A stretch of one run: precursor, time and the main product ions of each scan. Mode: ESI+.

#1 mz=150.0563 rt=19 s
110.033:100 136.012:38 84.042:19 61.011:15 82.039:9 81.005:8 85.027:7 102.053:6 108.018:6 135.027:6 133.028:5

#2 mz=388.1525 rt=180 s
176.080:100 148.049:55 388.153:31 148.085:14 177.082:9 149.052:3

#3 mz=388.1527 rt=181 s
176.080:100 148.049:52 388.153:32 148.085:17 177.084:6 149.051:4 133.074:3

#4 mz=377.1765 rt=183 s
377.178:100 319.172:37 320.173:7 317.098:3 321.179:2

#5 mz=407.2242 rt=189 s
407.224:100 210.085:17 182.055:9 211.087:2 192.075:1 183.061:1

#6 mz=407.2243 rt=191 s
407.224:100 210.085:35 182.055:17 211.090:2 192.074:2 212.093:1

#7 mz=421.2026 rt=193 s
421.202:100 363.199:34 182.090:5 364.199:4

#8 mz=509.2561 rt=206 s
509.255:100 451.251:24 452.256:4 453.259:1

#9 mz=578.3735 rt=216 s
103.037:100 103.075:64 133.082:32 89.058:30 147.101:26

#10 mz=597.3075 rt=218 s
597.308:100 539.300:14 540.311:4

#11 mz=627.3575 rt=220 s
627.357:100 624.033:12 542.011:2 625.036:2 560.019:1

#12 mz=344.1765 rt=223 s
344.176:100 233.068:35 251.076:27 277.093:26 322.162:23 207.052:18 189.041:17 145.014:14 174.071:14 163.025:11 176.079:11 221.067:11 321.118:9 240.111:8 119.002:8 303.105:8 205.086:7 196.083:7 259.084:7 218.096:6 231.050:6 252.081:6

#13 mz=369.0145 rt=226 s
176.080:100 148.047:52 366.692:41 207.052:37 233.067:24 277.096:21 366.186:20 251.079:20 148.084:20 367.193:18 189.038:16 103.073:14 344.676:13 58.962:12 181.034:12 321.120:11 247.931:11 163.028:11 234.113:10

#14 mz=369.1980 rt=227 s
369.198:100 176.080:58 148.049:54 366.689:20 367.197:15 148.083:14 233.071:14 355.950:13 277.100:12

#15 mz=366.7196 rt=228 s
251.075:100 207.052:64 277.094:62 196.086:60

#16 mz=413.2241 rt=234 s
413.224:100 410.717:18 410.214:9 277.091:7 233.067:5 411.221:4

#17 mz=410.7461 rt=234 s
277.094:100 133.083:80 251.079:78

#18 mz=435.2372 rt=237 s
435.237:100 432.230:14 432.731:12 433.229:10 233.065:4

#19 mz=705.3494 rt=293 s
580.265:100 705.352:48 581.269:33 455.183:32 456.187:24 582.274:23 644.007:14 457.198:11 564.271:8 439.185:7 290.100:6 508.247:6 578.253:6 583.277:6 397.173:5

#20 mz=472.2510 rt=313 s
176.105:100 177.109:19 220.130:10

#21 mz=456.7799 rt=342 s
176.105:100 164.068:22 177.108:12 413.265:5 220.130:4

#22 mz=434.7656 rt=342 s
176.105:100 164.069:22 177.109:13 220.134:5 120.044:4 165.073:4

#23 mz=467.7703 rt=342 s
176.105:100 177.109:13 164.069:6 120.044:3

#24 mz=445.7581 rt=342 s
176.105:100 177.109:13 164.068:6 178.110:3

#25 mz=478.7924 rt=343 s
176.105:100 164.069:23 177.109:17 220.132:3

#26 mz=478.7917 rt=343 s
176.105:100 164.068:22 177.109:15 120.044:4 220.131:3 165.072:3

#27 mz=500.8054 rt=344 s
176.105:100 164.069:20 177.108:16 220.129:5 165.072:3

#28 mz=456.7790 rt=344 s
176.106:100 164.069:24 177.108:15 220.131:5 103.075:4 120.045:3

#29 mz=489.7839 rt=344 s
176.105:100 177.109:13 120.043:5 220.130:3

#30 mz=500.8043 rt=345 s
176.105:100 164.068:15 177.107:15 220.131:7

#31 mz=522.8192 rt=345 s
176.104:100 164.068:19 177.108:12 220.131:6 120.043:5

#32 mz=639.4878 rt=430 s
357.230:100 339.220:56 375.240:25 639.486:20 358.231:16 321.209:15 340.225:13 322.211:6 376.243:5 359.234:3

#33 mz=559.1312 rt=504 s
559.133:100 357.067:5 184.889:5

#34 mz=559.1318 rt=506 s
559.132:100

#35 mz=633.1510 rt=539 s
633.150:100 357.065:7 355.075:4

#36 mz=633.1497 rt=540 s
633.151:100 357.069:7 355.068:4 227.034:3 223.061:2 225.060:2

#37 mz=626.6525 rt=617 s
623.032:100 624.035:83 541.005:17 625.043:9 190.899:8 542.013:7 477.994:5 622.018:5 540.011:5 393.971:4 478.993:4 559.021:3 456.992:3

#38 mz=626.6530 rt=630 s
623.032:100 624.033:71 541.009:18 190.900:9 625.036:7 622.026:7 540.006:7 559.020:6 478.991:6 542.013:6 477.996:4 456.988:4 476.996:3 394.970:3 415.977:3

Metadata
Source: Homo sapiens
Instrument: impact
Treatment: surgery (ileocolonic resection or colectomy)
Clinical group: Crohn's disease
Material: feces
Data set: SEED Grants - IBD Fecal
